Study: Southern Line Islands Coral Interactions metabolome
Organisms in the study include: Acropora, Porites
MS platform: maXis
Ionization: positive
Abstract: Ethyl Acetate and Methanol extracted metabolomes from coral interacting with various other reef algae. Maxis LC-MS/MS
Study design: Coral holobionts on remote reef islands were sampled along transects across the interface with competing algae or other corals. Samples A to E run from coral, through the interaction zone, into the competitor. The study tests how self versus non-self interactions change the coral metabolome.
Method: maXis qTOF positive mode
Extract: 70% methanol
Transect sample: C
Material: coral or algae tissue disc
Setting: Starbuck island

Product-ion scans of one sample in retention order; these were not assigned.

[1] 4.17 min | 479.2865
479.2821 (100), 477.2680 (21), 457.1392 (19), 446.4110 (24), 430.0826 (18), 368.1933 (30), 363.3590 (22), 345.9608 (18), 336.8955 (18), 320.8170 (21), 307.3748 (22), 306.9493 (18), 261.1158 (19), 255.9666 (19), 197.1013 (22), 164.9244 (28), 163.1172 (25), 109.0967 (23)

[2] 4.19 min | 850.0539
847.4137 (8), 845.7632 (10), 809.0249 (24), 808.9950 (10), 808.9813 (20), 808.0028 (100), 807.5847 (8), 796.7220 (18), 770.8458 (9), 732.1321 (13), 700.7819 (14), 679.3667 (12), 626.9289 (11), 618.7826 (12), 555.1500 (9), 380.9120 (14), 376.2340 (11), 107.9728 (17)

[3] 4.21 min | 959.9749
957.9977 (76), 933.5016 (69), 897.6279 (59), 877.3499 (83), 872.0050 (55), 843.0389 (72), 814.6303 (69), 766.1337 (81), 757.5088 (100), 752.7996 (55), 746.7122 (83), 735.8094 (59), 717.6315 (53), 413.2610 (50), 241.1015 (59), 241.0583 (57), 182.0779 (60), 93.1090 (79)

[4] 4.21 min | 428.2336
428.2282 (100), 426.0757 (7), 424.0937 (8), 419.7234 (9), 399.9968 (7), 368.6861 (8), 348.8692 (9), 306.8655 (9), 297.1499 (9), 262.0171 (8), 221.1342 (7), 215.1275 (9), 196.0715 (8), 185.1335 (10), 177.1142 (15), 166.0925 (12), 144.0743 (17), 133.0847 (7)

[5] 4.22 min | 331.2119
331.2105 (100), 329.1771 (26), 275.9049 (25), 268.8753 (27), 261.1254 (29), 260.9164 (24), 255.1584 (24), 240.9223 (22), 234.2072 (25), 233.1576 (32), 233.0907 (29), 219.0571 (24), 168.9721 (21), 164.9269 (23), 141.0579 (29), 136.0794 (24), 133.1008 (25), 89.9935 (25)

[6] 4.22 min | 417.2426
414.7108 (59), 405.8777 (47), 387.2465 (50), 361.4152 (58), 322.9345 (53), 315.1349 (46), 307.7099 (45), 301.1431 (47), 235.1311 (52), 222.1450 (92), 206.1329 (46), 186.0798 (46), 177.1126 (63), 166.0962 (62), 155.0965 (65), 144.0736 (49), 133.0873 (100), 102.0685 (53)

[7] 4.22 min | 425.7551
397.2787 (60), 390.8504 (68), 370.8408 (68), 359.1032 (95), 357.9952 (76), 347.1612 (75), 346.8868 (76), 332.6783 (65), 332.3444 (60), 313.2095 (62), 306.8586 (60), 291.9135 (60), 227.0859 (79), 164.9193 (76), 159.0678 (70), 157.0484 (65), 153.0904 (67), 144.0736 (100)

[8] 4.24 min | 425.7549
391.7165 (38), 366.8653 (35), 360.8478 (36), 349.1927 (41), 342.9427 (36), 321.6660 (35), 316.9039 (37), 307.9333 (36), 296.2310 (39), 269.9403 (34), 261.1318 (34), 229.0848 (39), 221.1299 (37), 166.0945 (39), 156.9686 (33), 140.1404 (35), 133.0856 (100), 124.0809 (33)

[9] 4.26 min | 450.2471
450.2437 (100), 429.2164 (19), 402.1653 (25), 393.3769 (21), 392.8047 (21), 384.4552 (28), 381.9266 (22), 374.9264 (20), 370.7834 (19), 365.0988 (21), 333.1178 (20), 331.1627 (21), 330.9925 (18), 312.9059 (17), 311.1726 (17), 177.1195 (19), 158.0778 (16), 144.0713 (21)

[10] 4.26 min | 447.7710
447.7755 (63), 396.1450 (57), 383.2113 (59), 360.8669 (56), 333.3576 (64), 331.8875 (63), 311.1410 (53), 295.2318 (56), 290.8468 (54), 268.1090 (51), 253.1816 (61), 232.1194 (61), 221.1388 (100), 210.1213 (72), 188.1054 (69), 149.1026 (56), 149.0589 (53), 133.0864 (69)

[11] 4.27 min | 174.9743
174.9726 (100), 164.9653 (41), 158.9925 (21), 157.9552 (28), 156.9624 (95), 144.0569 (25), 143.0863 (28), 141.9434 (27), 140.9516 (35), 139.9491 (24), 138.9502 (81), 133.9817 (41), 130.0734 (45), 128.1083 (27), 122.9507 (36), 106.9956 (45), 100.9916 (34), 95.0841 (38)

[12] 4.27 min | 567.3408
565.3046 (86), 545.1273 (73), 504.2538 (100), 494.8763 (94), 460.3237 (88), 417.7442 (96), 409.8573 (80), 393.9613 (76), 358.8809 (82), 351.8796 (100), 337.1038 (71), 332.1377 (98), 327.0645 (80), 228.1370 (74), 168.9360 (69), 161.0192 (69), 156.9014 (74), 118.9668 (84)

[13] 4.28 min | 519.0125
507.4985 (100), 499.5033 (27), 498.9965 (30), 498.4961 (48), 489.4846 (37), 452.0088 (24), 451.4991 (50), 442.4830 (50), 441.4206 (31), 424.4916 (36), 424.4623 (22), 404.4925 (25), 395.9904 (27), 395.4883 (26), 395.4781 (27), 331.9853 (31), 330.8765 (25), 328.1307 (24)

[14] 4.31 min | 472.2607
472.2545 (100), 469.3250 (20), 461.5072 (23), 414.2667 (21), 397.8660 (22), 378.3874 (19), 375.1923 (18), 374.3331 (25), 364.9770 (23), 357.8936 (22), 291.1849 (20), 283.1993 (22), 210.1270 (23), 166.0946 (23), 155.1015 (18), 144.0736 (20), 133.0837 (34), 122.0672 (19)

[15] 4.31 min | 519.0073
516.7823 (32), 507.5001 (55), 504.2581 (43), 499.4960 (30), 498.4921 (39), 451.9791 (36), 451.4855 (32), 442.4971 (32), 438.8819 (29), 432.6580 (38), 427.3750 (31), 419.8784 (30), 415.8303 (35), 395.9785 (36), 395.4761 (100), 333.1613 (28), 271.1713 (28), 174.0811 (35)

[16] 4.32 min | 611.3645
611.3695 (100), 609.3327 (27), 605.3106 (22), 585.8047 (30), 565.6805 (19), 565.1363 (29), 559.8635 (18), 528.7962 (26), 519.8228 (19), 504.4727 (19), 432.3641 (25), 428.8493 (18), 410.7643 (20), 357.2011 (21), 347.8922 (31), 321.1308 (21), 165.0752 (35), 137.0819 (20)

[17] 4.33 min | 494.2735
494.2694 (100), 491.7775 (12), 491.3098 (17), 481.2546 (11), 452.2206 (14), 448.9379 (13), 439.7582 (16), 428.1451 (16), 423.3074 (13), 404.0956 (11), 386.7104 (12), 358.8018 (12), 298.2077 (12), 237.1131 (11), 224.9466 (13), 221.1448 (14), 188.0972 (12), 166.0947 (12)

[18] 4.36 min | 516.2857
516.2822 (100), 514.4369 (17), 513.7735 (18), 497.9939 (17), 474.8401 (16), 472.8125 (16), 443.9586 (20), 428.3304 (22), 363.2719 (17), 339.2267 (25), 334.0958 (17), 307.1098 (21), 304.8989 (17), 304.2876 (16), 188.1054 (23), 147.1047 (21), 144.0739 (18), 112.1109 (27)

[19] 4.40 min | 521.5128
498.4909 (35), 488.4949 (37), 458.1104 (35), 451.9963 (47), 451.4976 (100), 451.2351 (35), 442.4848 (57), 438.9949 (33), 433.4919 (33), 424.4918 (33), 404.4839 (31), 403.8877 (33), 395.4856 (85), 391.4216 (38), 386.9767 (39), 329.9109 (37), 247.1158 (37), 131.0719 (31)

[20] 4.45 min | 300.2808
269.9275 (8), 266.1866 (8), 264.2340 (14), 263.7307 (29), 246.9724 (8), 244.1325 (8), 220.9170 (7), 209.1512 (17), 205.0743 (7), 175.9640 (9), 171.1266 (13), 158.9299 (8), 151.0827 (8), 149.0565 (8), 140.1441 (100), 123.1237 (8), 123.0810 (9), 113.9880 (9)

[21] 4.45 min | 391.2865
387.3291 (38), 329.1738 (41), 296.8826 (38), 277.0932 (41), 264.9055 (41), 263.7341 (47), 263.1590 (38), 240.9225 (36), 218.1479 (35), 205.1313 (36), 205.0914 (40), 194.9529 (43), 182.9923 (41), 153.9191 (41), 150.0204 (44), 149.0228 (100), 140.1442 (36), 135.1177 (39)

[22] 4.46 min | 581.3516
581.3508 (100), 579.3103 (23), 579.2720 (25), 507.4951 (33), 497.4745 (19), 451.2773 (27), 429.6661 (34), 428.8332 (19), 307.2459 (32), 278.2009 (21), 267.8746 (19), 261.0838 (29), 257.1431 (24), 246.1343 (36), 199.1493 (25), 182.0781 (26), 179.0665 (21), 147.1165 (28)

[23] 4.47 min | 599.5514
599.5507 (100), 570.7432 (16), 544.8813 (15), 526.2818 (14), 522.2810 (13), 519.9865 (13), 519.2062 (17), 495.7935 (19), 487.4352 (14), 482.8628 (16), 476.2509 (20), 460.4178 (23), 458.9115 (15), 372.8330 (14), 231.0262 (13), 141.1360 (13), 140.1431 (26), 133.0884 (13)

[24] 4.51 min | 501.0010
484.2807 (65), 460.1273 (68), 456.5522 (66), 450.9939 (68), 442.2283 (71), 440.1505 (74), 439.0405 (65), 434.0710 (77), 414.3260 (85), 388.9013 (100), 384.9393 (66), 287.0643 (65), 225.0690 (89), 205.1512 (85), 185.0957 (71), 147.1048 (71), 140.1399 (66), 117.0964 (85)

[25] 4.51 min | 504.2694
504.2656 (100), 502.4498 (26), 501.2726 (26), 428.1244 (30), 395.8084 (24), 392.2763 (29), 389.1604 (31), 349.1891 (32), 344.8327 (26), 344.3265 (28), 325.8239 (32), 323.1385 (32), 312.1706 (32), 299.0125 (25), 230.0137 (32), 142.0264 (24), 135.1454 (29), 135.0528 (30)

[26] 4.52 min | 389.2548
389.2513 (100), 338.1242 (9), 331.1628 (9), 328.8740 (9), 306.8468 (11), 290.1142 (10), 280.1230 (9), 276.9062 (9), 273.1547 (9), 238.9032 (9), 226.9481 (10), 207.1057 (10), 205.1342 (16), 178.1276 (15), 149.0235 (34), 140.1446 (9), 121.1016 (13), 100.9736 (13)

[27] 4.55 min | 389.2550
387.2445 (44), 373.2289 (44), 372.2529 (36), 336.9212 (38), 330.7899 (38), 320.9064 (52), 318.8951 (52), 311.0148 (38), 290.9012 (42), 282.8981 (44), 242.8510 (53), 230.1527 (38), 205.1311 (100), 179.9091 (45), 179.1225 (37), 178.1263 (48), 149.1294 (55), 110.1073 (43)

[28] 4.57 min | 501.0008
498.0028 (100), 483.3571 (82), 478.8474 (86), 451.5225 (88), 449.8535 (81), 413.2613 (68), 411.8383 (68), 395.8164 (75), 384.6817 (75), 373.9406 (95), 365.7267 (67), 343.9168 (88), 307.1656 (67), 276.9507 (86), 237.0732 (68), 168.1092 (93), 134.0924 (75), 133.0848 (63)

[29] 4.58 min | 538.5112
536.3439 (21), 507.4962 (100), 499.0087 (20), 498.4938 (73), 489.4795 (19), 480.4799 (43), 474.3806 (19), 464.8657 (22), 451.9921 (24), 451.4909 (80), 442.9821 (25), 434.9963 (18), 433.4825 (19), 395.4709 (35), 377.8651 (20), 356.6786 (26), 166.0870 (24), 155.0049 (20)

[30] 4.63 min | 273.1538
266.9987 (37), 234.9572 (45), 226.1152 (78), 225.9057 (43), 225.1226 (46), 222.2293 (40), 222.1343 (40), 215.9076 (37), 215.1245 (38), 213.1324 (40), 204.1232 (37), 198.9307 (54), 181.0989 (41), 176.1413 (100), 174.0732 (45), 109.0052 (46), 107.0863 (67), 95.0549 (37)

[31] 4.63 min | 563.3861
563.3857 (81), 561.3478 (50), 553.3130 (98), 513.5882 (100), 510.5346 (87), 502.7708 (83), 486.0120 (57), 420.0292 (81), 406.9972 (54), 380.8264 (76), 350.1715 (54), 336.1068 (57), 306.8899 (54), 300.1078 (61), 252.1596 (76), 251.7931 (63), 246.1060 (74), 172.0101 (59)

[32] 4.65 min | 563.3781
563.3741 (100), 509.4919 (52), 498.4734 (31), 498.2379 (40), 480.4730 (36), 470.2580 (33), 426.8526 (36), 426.0634 (39), 422.8854 (44), 420.7067 (33), 404.7918 (44), 358.8543 (37), 354.0632 (43), 351.1406 (44), 349.9295 (39), 255.7596 (40), 163.1044 (33), 157.0858 (41)

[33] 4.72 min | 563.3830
535.0989 (56), 504.2543 (59), 460.8916 (78), 456.8285 (58), 451.8860 (61), 430.8341 (75), 430.2683 (47), 412.2703 (49), 406.9009 (51), 382.8294 (51), 344.0900 (69), 335.1187 (63), 333.1504 (69), 327.0104 (53), 199.0228 (64), 188.1572 (100), 169.1274 (61), 133.0893 (64)

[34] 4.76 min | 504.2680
504.2625 (100), 496.7373 (14), 486.2566 (18), 452.8214 (15), 427.7164 (15), 427.0046 (12), 410.8045 (14), 386.8744 (13), 375.1112 (13), 363.3664 (17), 303.8708 (20), 302.1247 (12), 270.1529 (16), 200.9479 (13), 177.0532 (16), 142.0121 (13), 140.1445 (12), 129.1013 (13)

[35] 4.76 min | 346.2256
286.2001 (25), 247.9171 (15), 242.9252 (20), 231.1444 (24), 230.1396 (100), 224.0100 (17), 222.0453 (24), 205.1196 (15), 189.0892 (16), 188.0234 (16), 175.0778 (16), 174.0768 (46), 158.1178 (21), 157.0958 (17), 149.1293 (15), 127.0202 (15), 116.0688 (30), 84.9146 (15)

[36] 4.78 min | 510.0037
507.4409 (60), 507.2956 (63), 475.2469 (62), 467.0695 (100), 464.1062 (62), 448.8166 (59), 434.1123 (63), 415.2947 (56), 412.7878 (56), 410.6917 (60), 408.9873 (55), 301.1259 (59), 282.9883 (62), 263.1621 (62), 243.1208 (62), 177.0559 (58), 168.1091 (77), 152.1020 (53)

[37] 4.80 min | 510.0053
508.2662 (100), 507.2911 (73), 496.2719 (77), 481.2675 (61), 474.2628 (92), 453.9702 (61), 443.1369 (83), 399.0103 (60), 389.4156 (83), 377.9384 (83), 305.1387 (72), 269.1268 (60), 241.1016 (77), 239.1585 (69), 210.1155 (65), 180.1067 (67), 149.1318 (72), 137.0586 (81)

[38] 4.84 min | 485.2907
463.4376 (47), 450.5011 (44), 446.8652 (56), 442.1360 (39), 430.2896 (79), 423.8889 (55), 417.7807 (41), 413.2823 (39), 412.2833 (64), 398.0924 (43), 389.2781 (51), 338.2643 (41), 337.2480 (100), 330.9562 (41), 326.1616 (39), 325.1487 (40), 232.1254 (44), 150.0056 (43)

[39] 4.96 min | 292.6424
282.1486 (45), 262.1557 (57), 253.1359 (56), 249.1536 (45), 247.0281 (49), 244.1319 (100), 243.7419 (44), 236.1578 (48), 226.1183 (55), 222.1395 (52), 217.9186 (42), 205.1141 (40), 192.0954 (45), 178.0452 (50), 164.9142 (46), 162.9291 (43), 160.1290 (46), 139.0159 (46)

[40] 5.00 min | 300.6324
273.1712 (59), 258.0823 (62), 253.1437 (60), 245.1330 (62), 244.1306 (76), 235.1302 (60), 232.1134 (67), 229.0037 (60), 226.1154 (100), 203.0868 (65), 197.0902 (78), 192.9405 (69), 186.1261 (71), 157.1034 (56), 155.0694 (65), 146.0874 (56), 117.0620 (56), 111.1163 (62)

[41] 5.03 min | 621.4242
553.2436 (55), 526.2369 (100), 493.6819 (64), 485.2764 (61), 475.8081 (73), 454.5221 (58), 441.4003 (70), 439.1827 (62), 427.3097 (61), 361.2719 (57), 340.0927 (57), 322.2378 (62), 316.1501 (58), 235.1528 (57), 233.1062 (64), 185.1175 (65), 177.1218 (64), 165.0933 (57)

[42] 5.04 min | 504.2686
502.4454 (82), 493.7391 (72), 468.2362 (73), 455.1415 (72), 441.2495 (70), 430.2975 (77), 414.2856 (90), 394.3289 (73), 389.8832 (75), 377.2772 (100), 344.3450 (83), 331.1519 (80), 330.9745 (80), 322.9705 (82), 319.0479 (72), 249.1693 (77), 200.1532 (87), 177.1090 (73)

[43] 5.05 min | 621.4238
619.4019 (62), 554.2080 (80), 524.2614 (66), 517.8509 (71), 510.2731 (80), 504.2560 (100), 496.0105 (85), 445.6629 (78), 379.1545 (71), 368.2545 (65), 360.9767 (88), 335.2063 (72), 241.0893 (78), 237.1652 (60), 233.1121 (62), 198.0946 (80), 115.0785 (100), 99.0568 (58)

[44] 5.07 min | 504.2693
504.2650 (100), 501.3975 (14), 487.2572 (14), 486.3108 (13), 486.2517 (40), 468.3136 (13), 403.9555 (18), 396.2520 (16), 319.0763 (14), 308.8877 (13), 295.2455 (15), 291.1864 (14), 252.1661 (13), 231.0926 (16), 192.1203 (16), 151.0777 (16), 133.0962 (14), 103.0381 (16)

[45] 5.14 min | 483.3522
469.2446 (12), 430.2937 (13), 413.2865 (15), 412.7679 (13), 412.2834 (100), 337.2533 (73), 319.2395 (29), 309.2692 (12), 295.2353 (18), 237.1591 (23), 236.1640 (18), 223.1520 (17), 213.1634 (16), 213.1122 (12), 209.1287 (17), 184.1222 (13), 158.0806 (16), 117.0919 (12)

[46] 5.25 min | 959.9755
959.9786 (100), 928.7947 (31), 886.9145 (28), 872.6634 (32), 872.0226 (40), 854.3688 (30), 847.1818 (31), 786.7812 (37), 782.9449 (38), 778.9124 (44), 671.4628 (41), 661.3001 (34), 586.8890 (38), 562.3103 (36), 413.2610 (27), 332.1920 (32), 300.0837 (30), 136.0747 (50)

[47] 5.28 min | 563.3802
563.3768 (100), 551.2086 (11), 520.9670 (14), 490.2646 (12), 453.9320 (14), 435.3034 (15), 430.8591 (12), 430.0539 (17), 424.4793 (12), 424.3481 (12), 364.4297 (16), 362.2066 (16), 355.3116 (12), 330.9744 (11), 314.0971 (14), 167.0682 (13), 137.0959 (15), 133.0847 (13)

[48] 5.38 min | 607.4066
553.2009 (68), 510.2740 (68), 506.9837 (73), 497.4875 (68), 494.9426 (66), 438.1859 (64), 437.1949 (79), 418.3586 (71), 415.9602 (71), 413.2530 (68), 352.8921 (94), 287.2025 (86), 251.0169 (84), 233.0756 (74), 231.0442 (66), 228.8741 (66), 166.0920 (100), 154.1561 (63)

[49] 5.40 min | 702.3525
616.3392 (10), 521.2169 (12), 490.8597 (10), 487.9404 (11), 457.9524 (11), 453.1055 (11), 432.3890 (10), 410.7281 (11), 389.8399 (10), 280.2656 (23), 267.0379 (12), 263.2552 (37), 262.2507 (100), 261.1062 (10), 245.2229 (10), 207.8425 (11), 135.1176 (10), 119.0841 (10)

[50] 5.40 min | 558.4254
527.3510 (75), 527.2962 (77), 461.0456 (93), 448.8576 (79), 422.9265 (95), 385.1931 (75), 332.8527 (87), 325.0878 (91), 321.1701 (79), 260.1294 (73), 232.9085 (73), 217.1231 (77), 205.1483 (82), 204.0778 (100), 161.0975 (84), 132.1015 (80), 117.0943 (100), 95.0822 (87)

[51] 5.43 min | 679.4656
679.4570 (100), 677.3500 (23), 676.4490 (29), 597.9584 (39), 579.2523 (23), 578.6872 (31), 438.2071 (26), 405.3887 (28), 389.1956 (28), 338.1643 (25), 323.1563 (27), 280.2794 (26), 266.1701 (25), 217.1084 (38), 211.0223 (25), 199.0537 (28), 131.0741 (34), 118.0049 (39)

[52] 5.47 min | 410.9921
410.9879 (100), 409.1524 (24), 408.9974 (43), 353.9138 (43), 351.7936 (25), 338.2961 (24), 329.2060 (23), 322.9918 (37), 279.1477 (26), 274.8678 (23), 262.9651 (23), 245.1391 (24), 241.0460 (23), 223.0995 (22), 216.9471 (23), 205.0086 (24), 201.0778 (24), 115.0956 (26)

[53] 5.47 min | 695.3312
626.2811 (71), 612.7718 (96), 594.9205 (82), 582.9420 (71), 552.7842 (84), 516.8502 (88), 438.8819 (100), 437.1935 (90), 421.1559 (76), 379.1815 (78), 364.1333 (73), 315.1031 (71), 304.8780 (78), 294.1452 (76), 242.0761 (90), 211.1178 (84), 177.1195 (100), 119.0949 (98)

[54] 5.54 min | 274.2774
274.2734 (100), 261.0772 (43), 257.2611 (37), 249.8924 (41), 243.1239 (43), 230.0650 (39), 223.1025 (38), 216.9559 (42), 198.9266 (99), 170.9962 (43), 163.9826 (41), 153.0510 (43), 138.1022 (35), 134.0647 (39), 124.1187 (39), 121.0994 (45), 111.0848 (57), 96.0238 (36)

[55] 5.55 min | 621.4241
621.4151 (100), 619.3581 (14), 584.3268 (15), 523.5825 (15), 520.2722 (14), 505.2151 (13), 482.8101 (13), 472.8081 (13), 463.1206 (17), 437.1937 (29), 380.1666 (15), 348.1002 (19), 331.6808 (16), 322.3983 (15), 321.1630 (13), 277.1395 (13), 272.8849 (13), 213.1121 (13)

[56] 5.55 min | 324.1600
322.2733 (30), 302.7860 (28), 283.0821 (31), 270.0887 (32), 250.2449 (27), 247.1000 (32), 232.1751 (29), 225.0301 (34), 219.0984 (27), 210.0982 (34), 209.1156 (32), 176.0378 (31), 146.0970 (29), 135.0542 (100), 125.0606 (28), 121.0622 (26), 111.0428 (25), 105.8900 (32)

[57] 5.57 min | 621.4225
621.4167 (100), 619.4068 (9), 551.2647 (9), 455.8084 (12), 437.1943 (9), 434.9922 (9), 433.2380 (10), 420.1234 (9), 395.9867 (10), 391.8862 (12), 304.9580 (11), 296.9751 (10), 293.1290 (9), 239.1248 (10), 226.0824 (10), 209.1127 (11), 205.9959 (11), 135.0505 (10)

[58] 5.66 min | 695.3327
695.3301 (100), 579.0419 (14), 574.1908 (13), 524.9862 (16), 518.1317 (12), 513.7014 (15), 499.2561 (13), 488.2747 (12), 479.2525 (13), 445.8814 (13), 437.2068 (14), 424.1144 (15), 356.1488 (14), 216.1300 (18), 174.1311 (16), 150.1032 (13), 125.0940 (17), 119.0863 (12)

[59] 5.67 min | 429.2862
429.2826 (100), 405.2046 (18), 389.0387 (20), 387.2378 (27), 359.8657 (16), 331.2026 (29), 311.0638 (16), 285.1387 (16), 272.8587 (16), 239.1340 (18), 235.9285 (17), 231.0473 (15), 227.1010 (15), 198.9358 (18), 178.0611 (16), 176.9315 (17), 150.9823 (18), 148.0764 (17)

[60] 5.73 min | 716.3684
656.9570 (15), 643.0331 (18), 505.9670 (19), 466.8245 (15), 391.2166 (17), 382.8841 (15), 337.1550 (14), 295.2824 (41), 294.2820 (28), 277.2834 (27), 276.2656 (100), 259.2381 (15), 255.7470 (15), 233.2336 (18), 138.0999 (17), 134.1131 (21), 122.1113 (18), 108.0849 (17)

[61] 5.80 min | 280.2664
267.1714 (53), 235.1374 (52), 231.9437 (72), 230.9384 (76), 221.8795 (52), 218.9335 (51), 216.0950 (56), 211.1006 (54), 205.9331 (52), 189.9444 (55), 168.0783 (51), 147.1213 (57), 133.0641 (100), 132.1268 (51), 127.1123 (51), 125.0607 (61), 120.0374 (65), 107.0648 (70)

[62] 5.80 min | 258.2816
254.9520 (80), 250.9697 (64), 248.0773 (64), 234.9543 (72), 217.0880 (56), 216.9590 (62), 202.9223 (80), 201.0780 (60), 201.0469 (78), 200.0210 (60), 198.9415 (78), 198.1282 (80), 171.1005 (50), 147.0199 (100), 146.0995 (86), 135.0714 (82), 133.0921 (98), 127.0293 (74)

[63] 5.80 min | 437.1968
437.1914 (100), 378.2166 (14), 377.1923 (16), 361.8811 (16), 359.3601 (15), 350.8911 (16), 339.1572 (14), 336.1545 (15), 331.2136 (14), 305.0276 (20), 301.2228 (23), 289.0135 (14), 267.1031 (19), 255.1554 (15), 237.1407 (18), 235.1374 (15), 213.0425 (13), 177.0878 (15)

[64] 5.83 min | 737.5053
737.5015 (100), 686.7173 (38), 673.3680 (26), 635.7762 (42), 580.4511 (37), 529.0943 (30), 446.8909 (29), 439.1993 (29), 437.1931 (56), 436.2344 (26), 427.2808 (30), 381.1843 (26), 341.1358 (28), 311.6892 (26), 275.1255 (30), 261.9368 (28), 241.1235 (28), 99.0608 (52)

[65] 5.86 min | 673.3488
494.2789 (42), 351.2415 (40), 258.1898 (35), 257.1944 (74), 242.1961 (63), 240.1812 (40), 216.1847 (41), 215.1814 (100), 211.1499 (37), 185.1309 (38), 175.1491 (44), 173.1331 (40), 171.1160 (35), 163.0660 (40), 161.1338 (53), 145.0491 (48), 133.0664 (39), 129.0540 (41)

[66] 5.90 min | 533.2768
533.2715 (100), 526.4693 (7), 526.2638 (7), 424.2374 (7), 405.2686 (7), 403.2078 (9), 334.7764 (7), 331.1872 (10), 331.1192 (7), 320.2185 (8), 317.1628 (8), 263.0556 (8), 259.0808 (14), 213.0686 (7), 204.0750 (7), 196.0186 (7), 185.0415 (8), 153.0047 (8)

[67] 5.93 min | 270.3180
234.9695 (24), 225.9238 (25), 212.0385 (25), 201.9651 (31), 199.1296 (27), 187.0722 (26), 182.8792 (28), 178.9387 (30), 173.1319 (28), 160.0332 (31), 159.1934 (27), 158.1937 (100), 139.0042 (27), 137.0237 (29), 128.0655 (29), 117.0706 (25), 111.0491 (31), 105.0704 (33)

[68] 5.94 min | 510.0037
457.1819 (53), 450.9348 (68), 393.2427 (55), 370.1399 (53), 360.8329 (64), 347.2356 (54), 310.1623 (65), 259.2057 (100), 249.1787 (53), 229.1946 (63), 216.1739 (53), 207.1057 (65), 194.0867 (64), 181.1258 (55), 180.1067 (56), 133.1008 (59), 124.1298 (56), 87.0295 (57)

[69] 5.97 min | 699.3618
699.3536 (100), 697.3343 (67), 514.6175 (11), 500.8718 (12), 491.4288 (14), 424.8321 (11), 395.2741 (13), 360.1905 (12), 309.1327 (11), 285.2194 (21), 277.1826 (11), 267.2084 (13), 251.1305 (12), 199.1408 (11), 183.1296 (11), 164.1458 (11), 149.1343 (11), 135.0020 (11)

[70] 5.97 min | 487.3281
487.3268 (100), 428.8596 (13), 386.9844 (11), 381.2619 (10), 328.1670 (10), 326.9026 (10), 314.0407 (11), 289.1082 (10), 282.8746 (11), 273.9777 (12), 258.2744 (11), 237.0916 (10), 227.1369 (11), 220.0658 (13), 205.1275 (11), 197.0874 (13), 172.1199 (13), 162.8860 (10)

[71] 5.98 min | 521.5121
508.0197 (36), 506.2582 (46), 504.2852 (41), 498.4990 (51), 482.2812 (43), 480.4820 (37), 460.4989 (44), 455.0141 (38), 451.4939 (100), 442.4937 (60), 423.6596 (34), 406.9975 (35), 397.4892 (37), 379.2088 (36), 370.1744 (41), 368.9691 (38), 348.0632 (37), 206.0530 (37)

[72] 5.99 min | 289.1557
259.1193 (25), 249.2197 (22), 249.1846 (100), 201.0840 (21), 180.9518 (27), 180.9331 (24), 176.9078 (22), 153.0289 (23), 144.9470 (28), 142.0170 (21), 127.0360 (27), 122.0739 (24), 119.0897 (31), 117.0685 (25), 112.0772 (22), 111.9466 (22), 106.9989 (22), 91.0511 (20)

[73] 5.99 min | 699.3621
699.3542 (100), 697.3680 (12), 697.3323 (26), 696.1323 (10), 471.1047 (11), 452.9490 (11), 426.3062 (11), 414.0345 (10), 376.9835 (10), 339.0252 (11), 335.1627 (9), 267.2104 (10), 235.0397 (10), 149.1076 (9), 145.0501 (9), 135.0506 (10), 131.0879 (12), 115.9578 (13)

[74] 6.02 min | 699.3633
699.3558 (100), 634.8930 (11), 578.7402 (13), 482.9896 (12), 437.1848 (32), 405.1869 (10), 391.2836 (11), 347.1763 (10), 304.2286 (10), 294.0703 (14), 269.1693 (11), 262.2557 (9), 261.0516 (11), 201.1598 (11), 187.0178 (12), 159.1105 (11), 151.1830 (12), 144.0833 (11)
